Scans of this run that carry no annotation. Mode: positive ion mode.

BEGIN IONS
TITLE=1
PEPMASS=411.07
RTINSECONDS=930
156.82 227
201.20 228
207.07 245
297.25 999
307.32 465
320.95 355
325.07 716
369.07 324
393.07 648
410.95 365
END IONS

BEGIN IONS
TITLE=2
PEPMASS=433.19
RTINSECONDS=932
271.08 146
323.06 290
337.02 303
345.19 154
367.06 534
379.11 205
397.07 209
415.11 999
415.47 193
433.09 159
END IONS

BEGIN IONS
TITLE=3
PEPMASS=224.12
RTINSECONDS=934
148.84 5
165.07 49
187.19 7
195.06 10
196.96 6
205.03 9
224.07 999
224.49 120
END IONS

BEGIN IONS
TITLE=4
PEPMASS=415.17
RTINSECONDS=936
177.12 269
265.09 234
327.38 240
337.02 999
367.01 417
371.27 291
378.85 228
396.07 269
397.28 515
415.08 255
END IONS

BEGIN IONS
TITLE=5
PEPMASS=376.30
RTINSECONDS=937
366.57 999
367.06 66
371.19 328
END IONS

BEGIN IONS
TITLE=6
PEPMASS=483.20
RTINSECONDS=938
147.08 516
163.03 896
163.44 96
164.02 92
303.07 999
303.48 119
304.05 79
319.07 462
320.00 116
321.03 72
END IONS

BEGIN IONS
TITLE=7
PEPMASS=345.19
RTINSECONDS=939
123.21 169
197.05 392
210.98 120
254.94 419
257.81 126
271.07 671
298.96 190
327.24 854
335.11 173
345.08 999
END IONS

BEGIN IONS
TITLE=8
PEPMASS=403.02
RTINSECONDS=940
123.12 237
183.07 259
197.08 289
211.01 324
255.09 504
269.13 244
271.03 736
306.17 258
329.14 999
385.21 824
END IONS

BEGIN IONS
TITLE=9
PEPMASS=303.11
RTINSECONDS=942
95.44 50
119.17 100
137.19 35
146.20 26
147.10 999
147.53 113
148.04 82
165.04 34
302.95 37
END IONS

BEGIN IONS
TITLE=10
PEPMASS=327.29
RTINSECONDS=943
133.30 999
133.77 60
177.10 329
220.56 79
223.07 294
223.50 14
238.95 353
239.41 25
279.95 565
280.42 41
END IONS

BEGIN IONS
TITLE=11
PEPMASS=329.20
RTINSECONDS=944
137.19 104
183.04 636
183.49 58
195.07 443
195.53 33
196.07 144
197.20 137
255.21 999
256.06 451
279.07 166
END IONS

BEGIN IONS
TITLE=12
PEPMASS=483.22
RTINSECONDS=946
147.12 558
163.08 640
164.04 143
175.14 146
303.07 650
304.00 161
319.07 999
319.47 142
323.10 220
465.21 163
END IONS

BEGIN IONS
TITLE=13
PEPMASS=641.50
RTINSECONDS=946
313.05 90
337.07 85
367.10 193
415.10 499
415.48 74
416.03 58
433.09 999
433.47 139
434.02 75
623.18 62
END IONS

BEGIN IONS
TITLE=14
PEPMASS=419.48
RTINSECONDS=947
179.05 348
197.06 321
211.20 312
212.99 489
271.07 959
287.00 582
345.10 999
391.32 337
409.82 446
419.12 648
END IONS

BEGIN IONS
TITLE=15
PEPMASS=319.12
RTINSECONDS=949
139.07 583
139.53 43
145.07 264
163.09 999
163.45 138
175.94 254
233.95 120
247.07 775
247.53 55
319.20 134
END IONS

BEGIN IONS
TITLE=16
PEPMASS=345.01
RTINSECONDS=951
151.06 89
180.95 393
196.95 495
210.95 543
221.07 203
237.94 343
253.07 230
269.95 261
271.03 999
271.39 125
END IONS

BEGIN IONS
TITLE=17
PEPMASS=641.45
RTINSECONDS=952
313.06 105
337.10 88
367.09 149
397.08 49
415.09 444
415.47 57
433.07 999
433.44 154
434.10 72
623.18 90
END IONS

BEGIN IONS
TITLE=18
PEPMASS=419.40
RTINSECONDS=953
137.12 217
179.03 296
197.00 315
211.04 334
212.96 264
271.06 890
287.00 537
344.17 187
345.07 999
419.10 268
END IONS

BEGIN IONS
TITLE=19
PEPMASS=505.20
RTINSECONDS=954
299.04 69
353.05 268
354.05 69
357.20 61
365.04 231
395.03 999
395.43 141
395.99 67
431.16 82
487.23 228
END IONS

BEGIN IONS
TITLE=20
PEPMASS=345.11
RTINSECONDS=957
123.20 323
195.07 232
196.94 90
207.20 95
239.07 999
239.55 65
270.07 260
270.95 647
271.38 33
END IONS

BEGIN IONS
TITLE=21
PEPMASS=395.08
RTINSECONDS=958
148.07 61
165.10 207
189.95 147
231.07 100
242.96 999
243.41 91
255.01 444
270.94 55
284.99 549
377.07 83
END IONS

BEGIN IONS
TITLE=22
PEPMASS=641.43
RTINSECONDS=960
271.12 137
337.07 187
359.19 223
367.06 348
415.08 448
433.11 999
433.50 204
567.24 168
623.31 468
641.49 207
END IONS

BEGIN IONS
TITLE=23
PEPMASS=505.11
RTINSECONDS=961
209.07 304
222.99 191
271.08 186
282.99 192
285.05 187
297.15 260
357.14 258
395.01 210
431.16 403
487.28 999
END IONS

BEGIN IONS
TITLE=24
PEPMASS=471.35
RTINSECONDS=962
209.02 822
221.06 272
237.10 265
251.18 383
297.06 312
323.11 330
383.17 455
384.17 230
397.11 898
453.25 999
END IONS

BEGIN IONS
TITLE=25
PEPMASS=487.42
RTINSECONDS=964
175.07 489
187.07 899
234.82 724
274.95 477
381.32 625
412.08 631
426.32 618
451.20 834
459.20 460
469.22 999
END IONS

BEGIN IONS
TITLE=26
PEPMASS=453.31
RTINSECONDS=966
157.20 416
231.45 418
241.07 467
275.07 436
307.95 346
316.95 999
343.20 551
347.20 644
409.07 536
425.32 427
END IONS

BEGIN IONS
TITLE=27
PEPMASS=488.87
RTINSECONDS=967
196.98 176
209.04 522
266.96 209
297.10 358
415.15 193
453.22 243
470.20 200
471.25 999
471.60 167
472.35 198
END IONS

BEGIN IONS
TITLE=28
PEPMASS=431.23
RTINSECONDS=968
169.04 184
208.99 759
210.98 396
223.07 307
271.07 835
283.07 999
307.11 187
357.13 373
395.14 191
413.21 470
END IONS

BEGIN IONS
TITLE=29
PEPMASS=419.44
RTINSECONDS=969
137.16 237
197.06 344
211.00 356
212.95 151
271.05 388
287.07 168
345.10 999
345.46 147
387.14 149
401.21 268
END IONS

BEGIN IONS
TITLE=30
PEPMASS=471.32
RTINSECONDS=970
133.28 181
205.03 176
231.17 164
289.07 221
337.18 597
365.28 719
425.29 289
443.28 391
453.24 999
453.62 281
END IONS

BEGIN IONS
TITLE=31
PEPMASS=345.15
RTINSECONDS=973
122.20 210
179.07 520
196.94 659
208.95 197
225.07 999
271.09 658
271.48 235
311.07 238
312.20 281
313.07 334
END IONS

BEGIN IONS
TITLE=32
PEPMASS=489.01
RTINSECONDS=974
181.03 108
209.02 216
283.05 175
357.10 96
415.20 150
453.18 357
454.08 83
471.27 999
471.65 159
472.28 255
END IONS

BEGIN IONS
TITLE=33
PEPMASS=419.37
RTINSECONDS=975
123.23 139
137.14 162
179.06 110
197.01 413
211.01 425
271.06 635
345.15 999
345.56 117
383.16 128
401.07 258
END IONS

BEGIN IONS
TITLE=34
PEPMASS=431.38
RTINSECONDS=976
209.02 918
223.03 845
225.02 282
271.12 657
283.09 281
357.15 999
412.18 444
413.12 566
415.23 362
421.69 397
END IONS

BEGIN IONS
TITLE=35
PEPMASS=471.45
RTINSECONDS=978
133.07 212
274.72 283
320.99 471
364.91 234
399.20 330
425.24 202
427.07 247
428.32 224
443.36 634
453.19 999
END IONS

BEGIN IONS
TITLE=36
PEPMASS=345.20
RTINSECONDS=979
123.16 182
137.24 96
179.02 468
180.95 125
197.05 910
197.47 92
211.01 407
234.95 136
271.03 999
271.44 93
END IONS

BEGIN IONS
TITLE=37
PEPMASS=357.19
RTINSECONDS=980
123.20 167
165.96 294
166.38 25
182.98 176
183.40 17
197.07 999
197.48 102
223.04 609
223.47 58
281.94 72
END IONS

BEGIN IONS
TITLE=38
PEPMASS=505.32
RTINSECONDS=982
209.04 77
283.03 88
353.10 136
365.05 180
395.05 999
395.43 173
396.05 99
431.19 61
487.25 115
495.28 162
END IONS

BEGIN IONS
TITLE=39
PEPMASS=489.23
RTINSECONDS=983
209.04 692
267.07 261
281.07 261
283.06 359
297.06 359
357.14 364
415.10 381
453.20 273
471.28 999
472.34 241
END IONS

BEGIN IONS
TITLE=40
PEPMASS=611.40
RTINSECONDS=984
181.07 513
238.99 436
303.03 999
309.02 684
329.07 437
495.20 350
536.24 329
577.21 328
592.15 367
593.21 997
END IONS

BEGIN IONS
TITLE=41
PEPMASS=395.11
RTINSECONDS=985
238.95 49
243.02 999
243.41 134
254.94 163
255.53 61
273.14 75
285.00 232
285.34 43
348.95 60
377.11 122
END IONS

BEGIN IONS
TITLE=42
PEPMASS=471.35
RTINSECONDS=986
143.19 180
245.19 304
366.07 216
391.29 213
425.17 512
443.36 595
452.07 175
453.27 999
453.59 205
454.42 312
END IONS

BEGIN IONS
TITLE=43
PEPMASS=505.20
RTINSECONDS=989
209.04 683
271.05 325
283.05 377
285.05 339
345.22 220
357.12 479
395.08 688
431.13 633
487.27 999
488.26 360
END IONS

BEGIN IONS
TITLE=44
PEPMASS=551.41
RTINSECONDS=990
197.01 762
254.98 938
269.19 712
285.07 972
305.06 655
343.09 811
403.18 889
477.19 886
515.16 954
533.23 999
END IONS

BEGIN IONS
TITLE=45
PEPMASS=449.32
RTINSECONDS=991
296.98 999
297.36 140
297.96 181
308.96 64
309.97 31
327.07 99
327.98 35
431.05 41
449.02 368
449.39 63
END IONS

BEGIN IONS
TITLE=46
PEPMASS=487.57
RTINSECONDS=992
186.98 370
267.07 242
293.20 265
337.20 480
369.07 326
428.95 715
441.20 284
441.95 344
443.33 486
469.18 999
END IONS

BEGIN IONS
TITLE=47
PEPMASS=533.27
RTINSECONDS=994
192.95 268
221.32 231
301.07 616
359.82 200
474.95 298
503.24 999
503.61 538
515.45 234
515.94 211
533.33 578
END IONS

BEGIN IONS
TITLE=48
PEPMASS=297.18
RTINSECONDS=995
140.95 12
227.94 9
268.99 121
269.40 13
269.93 11
296.98 999
297.37 133
END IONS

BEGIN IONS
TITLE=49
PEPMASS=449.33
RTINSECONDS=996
284.95 16
297.02 999
297.41 149
297.95 228
298.33 34
309.07 27
327.03 61
339.00 48
340.05 23
449.05 78
END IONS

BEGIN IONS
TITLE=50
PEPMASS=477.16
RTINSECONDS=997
137.13 210
196.99 385
211.13 258
255.06 789
269.10 328
271.04 294
385.06 259
403.15 873
459.24 999
467.21 266
END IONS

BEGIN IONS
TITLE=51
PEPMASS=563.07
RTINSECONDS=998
209.06 503
267.09 459
283.07 418
329.04 390
343.17 488
357.12 487
371.11 999
489.18 559
544.13 517
545.28 699
END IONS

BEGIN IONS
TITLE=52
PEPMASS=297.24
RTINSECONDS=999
224.92 6
269.01 132
269.44 12
269.94 14
296.96 999
297.36 118
END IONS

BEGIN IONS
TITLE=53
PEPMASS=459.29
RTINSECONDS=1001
133.20 999
175.19 328
177.10 600
223.95 362
267.11 425
295.20 975
331.82 225
383.95 192
387.20 274
413.07 165
END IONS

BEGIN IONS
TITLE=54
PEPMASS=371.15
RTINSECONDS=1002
135.12 301
135.55 45
137.16 34
139.04 33
163.05 222
167.07 154
208.99 999
209.41 119
297.08 120
325.11 50
END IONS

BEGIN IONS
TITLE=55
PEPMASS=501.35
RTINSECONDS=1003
227.98 103
329.06 322
347.06 171
401.00 72
419.06 619
419.47 73
420.05 117
466.08 999
466.49 131
467.05 113
END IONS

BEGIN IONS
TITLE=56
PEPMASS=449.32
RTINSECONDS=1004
254.95 32
297.01 999
297.38 146
298.01 159
329.05 119
339.00 36
345.07 42
361.08 45
431.10 81
449.13 130
END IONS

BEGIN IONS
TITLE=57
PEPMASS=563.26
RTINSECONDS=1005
163.04 32
167.08 19
209.04 237
209.42 35
271.05 19
297.05 42
371.11 999
371.52 122
544.27 36
545.33 28
END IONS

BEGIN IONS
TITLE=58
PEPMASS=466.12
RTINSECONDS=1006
181.05 93
227.98 248
282.05 296
300.02 292
329.09 404
347.00 174
372.13 54
401.03 94
419.06 999
419.49 106
END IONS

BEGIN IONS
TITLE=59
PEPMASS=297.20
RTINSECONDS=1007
240.94 465
241.41 28
296.99 999
297.39 127
END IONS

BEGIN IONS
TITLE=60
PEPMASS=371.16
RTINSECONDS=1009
135.16 349
135.52 78
135.94 36
163.00 107
167.08 200
209.02 999
209.45 96
297.02 268
297.38 52
325.06 75
END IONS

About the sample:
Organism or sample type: Heteropterys umbellata
MS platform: Amazon SL (Bruker Daltonics amaZon series)
Preparation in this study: Dried plant material extracted with 80% ethanol; Shimadzu HPLC, Phenomenex C18 Luna column (250 x 4.6 mm, 5 um); Bruker Amazon SL ion trap, ESI positive, auto MSn.
Sample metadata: extract: ethanol-water (4:1); setting: Sao , Brazil; material: leaves; method: LC-MS/MS positive ESI, C18, ion trap
Data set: Heteropterys umbellata (Malpighiaceae) plant extracts
Keywords: Malpighiaceae, Plants, Untargeted
